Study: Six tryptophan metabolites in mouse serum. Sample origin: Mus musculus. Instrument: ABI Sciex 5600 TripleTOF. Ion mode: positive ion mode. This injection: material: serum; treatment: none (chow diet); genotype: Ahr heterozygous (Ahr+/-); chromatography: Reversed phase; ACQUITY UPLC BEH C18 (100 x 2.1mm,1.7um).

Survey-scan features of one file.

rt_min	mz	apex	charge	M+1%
18.17	688.4961	6.2e2	-	-
18.17	775.6057	6.1e2	1	73
18.17	780.6710	5.9e2	-	-
18.17	363.1641	5.9e2	-	-
18.17	809.5960	5.7e2	-	-
18.17	374.9334	5.4e2	-	-
18.17	700.4560	5.3e2	-	-
18.17	217.1044	5.2e2	-	-
18.17	766.5307	4.8e2	-	-
18.17	368.1845	4.8e2	-	-
18.17	544.3380	4.5e2	-	-
18.17	469.1867	4.2e2	-	-
18.17	409.1601	4.1e2	-	-
18.17	815.5530	3.3e2	-	-
18.22	798.6322	1.0e3	-	-
18.22	821.9536	7.8e2	-	-
18.22	746.5638	7.8e2	-	-
18.22	335.1251	7.7e2	-	-
18.22	641.5122	7.7e2	-	-
18.22	892.5788	7.7e2	-	-
18.22	795.5981	7.1e2	-	-
18.22	748.5554	6.9e2	-	-
18.22	910.5226	6.8e2	1	78
18.22	507.3679	6.3e2	-	-
18.22	493.3886	5.9e2	-	-
18.22	643.5238	3.9e2	-	-
18.22	647.5566	3.7e2	-	-
18.22	767.6583	3.7e2	-	-
18.22	613.5518	3.3e2	-	-
18.22	675.4448	2.9e2	-	-
18.26	663.4946	9.2e2	-	-
18.26	798.5613	9.1e2	-	-
18.26	728.5613	8.4e2	-	-
18.26	776.5701	5.1e2	-	-
18.26	353.1617	4.7e2	-	-
18.26	811.6653	3.0e2	-	-
18.30	339.2888	9.3e2	-	-
18.35	501.3754	1.1e3	-	-
18.35	663.4518	4.5e2	-	-
18.35	872.5620	4.2e2	-	-
18.35	320.1661	2.8e2	-	-
18.39	838.5575	9.5e2	-	-
18.39	840.5831	9.4e2	-	-
18.39	413.3226	7.4e2	-	-
18.39	826.5729	5.1e2	-	-
18.39	452.3937	4.1e2	-	-
18.39	69.9932	3.2e2	-	-
18.43	862.5541	5.2e2	-	-
18.43	792.6337	3.7e2	-	-
18.48	839.5555	9.3e2	-	-
18.48	799.5699	4.6e2	-	-
18.48	941.7001	3.8e2	-	-
18.48	522.3541	3.6e2	-	-
18.48	436.3956	3.4e2	-	-
18.48	435.3681	3.0e2	-	-
18.48	568.3397	2.8e2	-	-
18.48	852.6033	2.8e2	-	-
18.52	574.3828	9.8e2	-	-
18.52	850.6037	4.2e2	-	-
18.52	901.7084	2.8e2	-	-
18.52	100.9560	2.7e2	-	-
18.52	928.7268	1.9e2	-	-
18.56	833.5605	4.6e2	-	-
18.56	613.4804	3.5e2	-	-
18.56	817.7012	3.3e2	-	-
18.56	776.6112	2.8e2	-	-
18.56	603.5293	2.8e2	-	-
18.56	829.5461	2.4e2	-	-
18.61	818.5850	7.9e2	1	51
18.61	776.5642	5.2e2	-	-
18.61	817.5781	3.6e2	-	-
18.61	521.3406	3.1e2	-	-
18.61	765.5584	2.9e2	-	-
18.61	719.5731	2.6e2	-	-
18.65	796.5422	4.4e2	-	-
18.65	708.5073	3.9e2	-	-
18.65	391.3409	3.7e2	-	-
18.65	243.8842	3.5e2	-	-
18.65	226.1799	2.6e2	-	-
18.65	704.5212	2.6e2	-	-
18.65	337.2743	2.3e2	-	-
18.65	85.9405	2.0e2	-	-
18.69	687.4946	5.2e2	1	46
18.69	773.5587	4.1e2	-	-
18.69	801.6637	3.5e2	-	-
18.69	532.3535	3.4e2	-	-
18.69	815.5610	3.3e2	-	-
18.69	688.5551	3.2e2	-	-
18.69	402.3070	3.1e2	-	-
18.69	859.5905	2.8e2	-	-
18.69	435.3079	2.4e2	-	-
18.69	487.3632	2.3e2	-	-
18.69	578.5244	2.1e2	-	-
18.69	800.5236	1.9e2	-	-
18.69	70.9910	1.3e2	-	-
18.74	842.5854	7.0e2	-	-
18.74	824.5697	6.6e2	-	-
18.74	443.3341	4.8e2	-	-
18.74	868.5545	4.0e2	-	-
18.74	143.9588	2.8e2	-	-
